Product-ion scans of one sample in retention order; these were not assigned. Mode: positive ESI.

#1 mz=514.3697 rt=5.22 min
# TALL [above 30% of base peak]
131.075; 447.295
# MEDIUM [10-30%]
103.080; 259.184
# SHORT [below 10%]
112.117; 132.078; 189.116; 287.178; 512.278

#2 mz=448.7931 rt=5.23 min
# TALL [above 30% of base peak]
429.233; 447.244
# MEDIUM [10-30%]
124.080; 159.121; 355.266; 446.273
# SHORT [below 10%]
95.091; 133.105; 135.121; 140.111; 145.105; 147.121; 149.136; 161.138; 199.152; 253.196; 337.253; 356.271; 373.275; 411.221; 430.236; 446.785

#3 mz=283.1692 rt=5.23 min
# TALL [above 30% of base peak]
215.123; 224.128
# MEDIUM [10-30%]
95.090; 105.074; 131.090; 159.121; 196.102; 196.111; 197.113; 200.117; 206.118; 233.133; 235.004
# SHORT [below 10%]
81.075; 91.059; 93.075; 107.090; 147.121; 187.110; 203.104; 251.096; 269.110

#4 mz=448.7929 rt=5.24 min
# TALL [above 30% of base peak]
124.080; 140.111; 355.266; 429.233; 447.243
# MEDIUM [10-30%]
147.121; 159.120; 253.194; 430.237; 446.268
# SHORT [below 10%]
95.090; 133.105; 135.120; 138.095; 161.137; 173.137; 195.143; 199.151; 337.256; 356.267; 411.222; 437.281

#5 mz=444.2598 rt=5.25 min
# TALL [above 30% of base peak]
138.095; 251.178
# MEDIUM [10-30%]
122.064; 124.080; 139.098; 140.111; 207.152
# SHORT [below 10%]
235.147; 252.182; 253.193; 279.174

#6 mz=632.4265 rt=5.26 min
# TALL [above 30% of base peak]
355.266; 447.245; 465.250
# MEDIUM [10-30%]
147.121; 159.120; 161.137; 337.253; 345.144; 356.270; 373.274; 374.281; 410.264; 429.232; 437.776; 448.247; 466.258; 483.264; 536.235
# SHORT [below 10%]
371.254; 391.283; 463.237; 630.343

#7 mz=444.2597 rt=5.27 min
# TALL [above 30% of base peak]
138.095; 251.178
# MEDIUM [10-30%]
122.064; 124.080; 140.111; 207.152; 252.184
# SHORT [below 10%]
81.075; 139.097; 145.105; 147.120; 149.100; 159.120; 175.116; 189.129; 208.156; 235.148; 253.189; 279.174; 336.194; 354.210; 355.265

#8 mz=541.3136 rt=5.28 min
# TALL [above 30% of base peak]
138.096; 251.177; 279.172
# MEDIUM [10-30%]
116.075; 120.085; 162.116; 207.153; 235.146; 252.181; 263.143; 280.178; 426.240
# SHORT [below 10%]
122.064; 131.074; 139.100; 140.111; 227.105; 331.083; 382.214; 398.247; 427.246

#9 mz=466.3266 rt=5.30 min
# TALL [above 30% of base peak]
85.033; 123.048; 305.213; 447.244
# MEDIUM [10-30%]
144.106; 277.220; 306.217; 319.214; 337.224; 355.263; 407.244; 429.234
# SHORT [below 10%]
95.091; 137.064; 145.105; 147.120; 159.119; 269.195; 287.203; 323.222; 437.281; 448.245

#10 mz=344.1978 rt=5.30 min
# TALL [above 30% of base peak]
239.149
# MEDIUM [10-30%]
222.188; 240.152; 344.195
# SHORT [below 10%]
79.058; 95.091; 119.092; 135.120; 139.025; 149.132; 155.147; 189.169; 204.176; 219.140; 223.171; 228.054; 240.197; 241.148; 258.155

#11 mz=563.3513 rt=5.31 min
# TALL [above 30% of base peak]
491.319
# MEDIUM [10-30%]
492.322; 561.341
# SHORT [below 10%]
161.135; 167.073; 337.258; 505.333; 519.256; 520.259; 545.356; 560.275; 560.314; 560.354

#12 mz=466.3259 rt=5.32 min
# TALL [above 30% of base peak]
85.034; 123.048; 305.213; 447.242; 466.320
# MEDIUM [10-30%]
144.105; 163.078; 277.220; 306.217; 319.215; 337.222; 355.265; 407.244; 429.234
# SHORT [below 10%]
121.105; 133.106; 135.120; 145.104; 159.122; 161.136; 448.252; 463.238

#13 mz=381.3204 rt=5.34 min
# TALL [above 30% of base peak]
151.080; 163.079; 275.203; 292.230; 346.276; 363.303
# MEDIUM [10-30%]
135.084; 149.100; 165.094; 175.115; 247.209; 257.192; 347.281; 364.304; 379.245
# SHORT [below 10%]
72.087; 119.090; 131.090; 147.085; 164.079; 177.095; 229.198

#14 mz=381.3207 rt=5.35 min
# TALL [above 30% of base peak]
151.079; 163.079; 275.203; 346.276; 363.302
# MEDIUM [10-30%]
72.087; 135.084; 149.100; 165.095; 175.116; 247.209; 257.194; 292.229; 347.278; 364.307
# SHORT [below 10%]
105.075; 123.084; 147.084; 163.115; 164.079; 191.110; 229.198

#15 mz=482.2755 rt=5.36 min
# TALL [above 30% of base peak]
176.111; 289.193; 335.191; 353.202
# MEDIUM [10-30%]
158.100; 160.079; 188.146; 245.169; 290.196; 317.182; 336.196; 354.206
# SHORT [below 10%]
86.102; 132.085; 162.116; 169.136; 177.113; 203.121; 241.158; 279.171; 331.084; 337.198

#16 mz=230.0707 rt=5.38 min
# TALL [above 30% of base peak]
128.067; 145.068; 161.045; 189.040; 215.043
# MEDIUM [10-30%]
155.063; 171.030
# SHORT [below 10%]
115.059; 117.073; 129.071; 144.061; 146.023; 156.059; 190.041; 191.036; 216.046

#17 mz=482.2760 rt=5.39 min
# TALL [above 30% of base peak]
335.192; 353.202
# MEDIUM [10-30%]
158.099; 176.111; 188.146; 241.157; 289.193; 317.182; 336.196; 354.206
# SHORT [below 10%]
86.102; 160.080; 162.118; 169.136; 177.114; 245.169; 290.194

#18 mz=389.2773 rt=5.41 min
# TALL [above 30% of base peak]
147.120; 159.120; 161.136; 353.250; 355.264
# MEDIUM [10-30%]
105.074; 107.091; 119.090; 121.105; 133.105; 135.120; 145.105; 157.105; 173.136; 175.115; 177.130; 207.141; 211.152; 213.167; 356.269; 371.260; 389.272

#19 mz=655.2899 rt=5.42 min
# TALL [above 30% of base peak]
177.056; 355.266; 373.275; 596.261; 652.394; 653.394
# MEDIUM [10-30%]
178.062; 180.104; 238.112; 266.115; 279.232; 291.132; 301.157; 353.249; 369.123; 447.239; 465.253; 579.366; 597.270; 651.394; 653.289; 653.355

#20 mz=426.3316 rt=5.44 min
# TALL [above 30% of base peak]
355.266
# MEDIUM [10-30%]
147.120; 356.269; 373.277
# SHORT [below 10%]
107.090; 145.105; 157.105; 159.120; 161.137; 199.151; 207.141; 211.152; 213.166; 245.157; 247.172; 261.189; 337.256; 374.279; 411.222

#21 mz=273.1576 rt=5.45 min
# TALL [above 30% of base peak]
106.091; 224.129; 256.265
# MEDIUM [10-30%]
81.075; 88.080; 102.096; 105.075; 107.092; 133.106; 145.108; 149.099; 152.958; 157.105; 161.134; 170.080; 183.090; 185.140; 203.067; 230.247; 233.134; 251.100; 257.271

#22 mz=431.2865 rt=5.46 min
# TALL [above 30% of base peak]
355.264; 411.220; 429.236; 429.260
# MEDIUM [10-30%]
95.088; 105.074; 107.091; 133.106; 145.104; 147.121; 159.121; 161.136; 187.151; 199.152; 211.150; 213.167; 229.164; 247.172; 356.271; 357.273; 395.298; 413.308

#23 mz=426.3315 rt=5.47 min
# TALL [above 30% of base peak]
355.266
# MEDIUM [10-30%]
356.267; 373.276
# SHORT [below 10%]
95.090; 119.089; 131.089; 133.104; 145.106; 147.121; 149.101; 159.121; 161.136; 175.151; 199.151; 213.167; 245.159; 247.171; 254.206; 259.172; 261.187; 319.241; 374.274

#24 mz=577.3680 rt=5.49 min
# TALL [above 30% of base peak]
505.335
# MEDIUM [10-30%]
289.193; 506.339
# SHORT [below 10%]
263.142; 317.191; 507.343

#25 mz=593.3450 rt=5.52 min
# TALL [above 30% of base peak]
180.105; 303.173
# MEDIUM [10-30%]
181.109; 304.176; 343.166; 344.174; 468.251
# SHORT [below 10%]
124.080; 469.254

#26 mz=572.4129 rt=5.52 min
# TALL [above 30% of base peak]
131.074; 505.337
# MEDIUM [10-30%]
103.080
# SHORT [below 10%]
117.094; 132.078; 175.137; 189.115

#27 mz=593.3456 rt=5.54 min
# TALL [above 30% of base peak]
180.106; 303.173
# MEDIUM [10-30%]
181.109; 304.176; 343.167
# SHORT [below 10%]
124.080; 344.174; 468.251

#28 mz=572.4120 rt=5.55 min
# TALL [above 30% of base peak]
131.074; 505.336
# MEDIUM [10-30%]
103.080
# SHORT [below 10%]
117.095; 132.078; 175.135; 189.115

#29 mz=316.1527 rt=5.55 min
# TALL [above 30% of base peak]
180.106; 240.057
# MEDIUM [10-30%]
120.085; 124.079; 181.109; 222.047; 242.072; 258.066
# SHORT [below 10%]
121.093; 138.095; 147.117; 150.028; 175.117; 178.060; 196.065; 204.039; 214.082; 224.062

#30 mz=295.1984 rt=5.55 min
# TALL [above 30% of base peak]
123.048
# MEDIUM [10-30%]
154.080; 174.096; 203.115
# SHORT [below 10%]
124.052; 131.077; 137.064; 145.076; 149.065; 163.080; 191.065; 232.139; 249.186

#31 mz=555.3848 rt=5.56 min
# TALL [above 30% of base peak]
131.074; 455.316
# MEDIUM [10-30%]
103.079; 277.091; 456.317
# SHORT [below 10%]
117.097; 132.078; 166.091; 175.139; 180.106; 335.221; 553.246; 553.331

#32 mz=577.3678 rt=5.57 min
# TALL [above 30% of base peak]
505.336
# MEDIUM [10-30%]
506.339
# SHORT [below 10%]
507.341

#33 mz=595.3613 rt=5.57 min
# TALL [above 30% of base peak]
180.106; 303.173
# MEDIUM [10-30%]
181.109
# SHORT [below 10%]
124.080; 304.176; 343.168; 344.174; 468.251; 470.266

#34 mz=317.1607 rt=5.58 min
# TALL [above 30% of base peak]
180.106; 240.057
# MEDIUM [10-30%]
124.080; 181.109; 206.053; 222.046; 224.063; 242.072; 258.068
# SHORT [below 10%]
121.092; 138.094; 149.100; 178.058; 196.070; 204.036; 214.077; 241.060

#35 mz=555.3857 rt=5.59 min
# TALL [above 30% of base peak]
131.074; 455.318
# MEDIUM [10-30%]
103.080; 180.107; 277.093; 335.222; 456.317
# SHORT [below 10%]
85.033; 122.031; 130.054; 130.089; 149.136; 164.043; 189.116; 191.185; 265.160; 303.176; 365.141; 367.145; 449.261; 553.254; 553.338

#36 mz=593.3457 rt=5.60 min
# TALL [above 30% of base peak]
180.105; 303.173
# MEDIUM [10-30%]
181.109
# SHORT [below 10%]
124.080; 304.176; 343.167; 344.174; 468.251

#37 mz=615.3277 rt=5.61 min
# TALL [above 30% of base peak]
202.087; 313.155; 325.155
# MEDIUM [10-30%]
180.105; 314.159; 315.169
# SHORT [below 10%]
131.074; 146.061; 203.090; 281.164; 326.157; 327.169; 367.160; 490.232

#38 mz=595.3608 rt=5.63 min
# TALL [above 30% of base peak]
180.105; 303.173
# MEDIUM [10-30%]
181.108
# SHORT [below 10%]
124.080; 304.176; 343.168; 468.250

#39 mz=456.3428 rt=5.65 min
# TALL [above 30% of base peak]
85.033; 121.105; 135.121; 144.106; 149.100; 277.219
# MEDIUM [10-30%]
95.090; 107.090; 133.105; 145.105; 147.120; 149.137; 161.136; 165.132; 175.151; 189.130; 259.207; 278.221; 351.253; 361.235; 379.249; 449.259

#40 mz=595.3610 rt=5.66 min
# TALL [above 30% of base peak]
180.105; 303.173
# MEDIUM [10-30%]
181.109
# SHORT [below 10%]
162.058; 208.064; 304.176; 343.167; 344.174; 457.258; 468.251

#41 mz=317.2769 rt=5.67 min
# TALL [above 30% of base peak]
81.075; 83.091; 93.075; 95.090; 97.106; 109.106; 119.091; 121.106; 133.105; 135.121; 137.063; 147.120; 161.137; 163.152; 180.105; 245.229
# MEDIUM [10-30%]
91.058; 107.090; 111.121; 149.136; 151.115; 240.056

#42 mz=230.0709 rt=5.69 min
# TALL [above 30% of base peak]
158.064; 169.055; 202.035
# MEDIUM [10-30%]
130.032; 174.041; 215.043
# SHORT [below 10%]
140.054; 156.085; 170.062; 184.081; 197.088; 202.070; 203.040

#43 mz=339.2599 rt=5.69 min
# TALL [above 30% of base peak]
180.106; 228.049
# MEDIUM [10-30%]
105.073; 181.106; 206.052; 222.044; 224.061; 229.052; 240.057; 242.072; 258.068; 282.030
# SHORT [below 10%]
107.091; 120.085; 121.108; 124.078; 138.096; 149.096; 204.033; 220.032; 264.020; 321.254

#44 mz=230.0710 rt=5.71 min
# TALL [above 30% of base peak]
158.064; 169.056; 202.035
# MEDIUM [10-30%]
130.033; 174.041; 197.086; 203.038
# SHORT [below 10%]
140.053; 147.031; 156.086; 170.061; 184.025; 184.079; 186.040; 202.070; 215.044

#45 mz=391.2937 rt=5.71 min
# TALL [above 30% of base peak]
133.105; 147.121; 159.121; 161.136; 215.182; 309.259; 327.271; 355.265
# MEDIUM [10-30%]
107.090; 119.090; 121.105; 135.120; 145.105; 149.136; 187.151; 199.151; 201.166; 213.166; 337.255; 353.248; 356.270; 373.274

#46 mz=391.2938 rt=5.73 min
# TALL [above 30% of base peak]
133.105; 145.105; 147.121; 159.120; 161.136; 215.182; 355.265; 356.268
# MEDIUM [10-30%]
105.074; 107.090; 135.121; 157.105; 173.136; 187.151; 199.150; 201.167; 213.167; 309.259; 327.269; 337.254; 353.247; 373.277

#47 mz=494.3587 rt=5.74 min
# TALL [above 30% of base peak]
85.034; 123.048; 333.244
# MEDIUM [10-30%]
144.106; 305.250; 334.249; 435.275
# SHORT [below 10%]
124.051; 137.063; 149.101; 163.078; 165.094; 306.255; 431.252; 436.278; 449.260

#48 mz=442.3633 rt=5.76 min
# TALL [above 30% of base peak]
85.033
# MEDIUM [10-30%]
144.105; 149.100
# SHORT [below 10%]
83.090; 86.036; 95.090; 109.106; 121.106; 123.121; 133.105; 135.121; 145.107; 147.121; 149.137; 161.135; 189.132; 263.240; 335.192; 365.266

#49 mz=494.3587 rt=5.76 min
# TALL [above 30% of base peak]
85.034; 123.048; 333.245
# MEDIUM [10-30%]
144.106; 149.099; 305.248; 334.247; 435.274
# SHORT [below 10%]
124.051; 137.063; 145.107; 149.064; 163.079; 189.132; 306.252; 351.254; 436.280; 449.262

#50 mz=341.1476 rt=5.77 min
# TALL [above 30% of base peak]
165.022
# MEDIUM [10-30%]
85.034; 166.025; 264.020; 282.032
# SHORT [below 10%]
95.090; 133.103; 159.119; 161.136; 180.104; 183.033; 256.052; 283.059; 285.077

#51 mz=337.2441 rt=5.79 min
# TALL [above 30% of base peak]
165.024; 282.030; 335.223
# MEDIUM [10-30%]
95.092; 109.105; 119.089; 121.107; 145.105; 151.120; 157.105; 159.120; 180.100; 183.034; 202.019; 228.053; 264.018; 283.062; 321.256; 335.182
# SHORT [below 10%]
135.119; 224.065; 256.051

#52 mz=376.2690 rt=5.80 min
# TALL [above 30% of base peak]
209.132; 275.179; 292.204; 293.190; 302.188; 357.280
# MEDIUM [10-30%]
107.090; 121.105; 133.104; 135.120; 147.120; 149.135; 161.136; 201.166; 208.147; 215.182; 218.132; 261.187; 303.192; 358.249; 358.284
# SHORT [below 10%]
119.090

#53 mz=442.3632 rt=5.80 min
# TALL [above 30% of base peak]
85.033; 149.100
# MEDIUM [10-30%]
95.091; 135.122; 144.105; 145.106; 147.120; 189.128; 335.190; 353.204
# SHORT [below 10%]
107.089; 109.105; 119.090; 121.104; 132.104; 133.104; 150.101; 157.105; 161.135; 189.170; 197.135; 371.211

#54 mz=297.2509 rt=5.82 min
# TALL [above 30% of base peak]
79.060; 81.075; 93.074; 95.090; 97.106; 107.090; 109.106; 119.090; 121.105; 133.105; 135.121; 161.137
# MEDIUM [10-30%]
67.060; 91.059; 105.073; 131.091; 145.105; 147.120; 149.135; 151.116; 163.115; 279.233

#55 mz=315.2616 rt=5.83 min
# TALL [above 30% of base peak]
81.075; 93.075; 95.090; 107.090; 109.106; 121.105; 135.121
# MEDIUM [10-30%]
67.060; 83.090; 97.106; 105.074; 119.089; 123.121; 131.090; 133.104; 145.105; 147.122; 149.136; 155.110; 161.137; 261.225; 279.236

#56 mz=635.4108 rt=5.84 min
# TALL [above 30% of base peak]
563.377; 564.381
# SHORT [below 10%]
565.382

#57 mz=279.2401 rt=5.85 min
# TALL [above 30% of base peak]
81.075; 95.090; 105.075; 107.090; 133.105; 135.120; 147.121; 170.081; 184.096; 225.135
# MEDIUM [10-30%]
93.074; 109.106; 119.091; 121.105; 130.051; 143.059; 161.136; 164.082; 177.089; 197.106; 257.108; 271.125

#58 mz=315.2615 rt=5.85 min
# TALL [above 30% of base peak]
79.060; 81.075; 93.075; 95.091; 107.089; 109.106; 121.106; 123.121; 133.106; 135.120; 147.120
# MEDIUM [10-30%]
67.060; 119.089; 131.089; 145.104; 149.137; 155.109; 159.121; 161.138; 173.123; 261.224; 279.235

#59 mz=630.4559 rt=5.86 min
# TALL [above 30% of base peak]
131.074; 563.378
# MEDIUM [10-30%]
103.080
# SHORT [below 10%]
117.095; 132.078; 175.136; 189.116; 247.157

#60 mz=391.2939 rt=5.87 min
# TALL [above 30% of base peak]
145.105; 309.260; 355.266
# MEDIUM [10-30%]
133.105; 147.121; 149.136; 159.120; 161.136; 199.151; 201.166; 213.167; 215.183; 310.263; 337.255; 356.270; 376.262
# SHORT [below 10%]
107.090; 185.136; 187.152; 227.182; 245.156; 319.245

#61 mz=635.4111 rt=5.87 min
# TALL [above 30% of base peak]
563.378; 564.380
# SHORT [below 10%]
565.381

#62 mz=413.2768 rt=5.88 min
# TALL [above 30% of base peak]
135.120; 147.121; 161.137; 215.183; 355.267; 357.280
# MEDIUM [10-30%]
95.090; 105.073; 107.091; 109.105; 119.089; 121.108; 145.103; 149.136; 159.121; 173.137; 175.152; 181.123; 213.167; 358.287; 392.753; 411.224

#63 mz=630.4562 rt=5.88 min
# TALL [above 30% of base peak]
131.074; 563.377
# MEDIUM [10-30%]
103.080; 189.115
# SHORT [below 10%]
117.095; 132.078; 175.136; 247.159; 564.380

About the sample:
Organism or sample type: Mus musculus
Mass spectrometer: impact
Extract: 50% methanol
Latitude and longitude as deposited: 32.84 N, 117.26 W
Material: feces
Treatment: uninfected control
Infection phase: post
Time: day 90 post-infection
Health: healthy
Method: LC-MS C18 positive ESI, maXis Impact
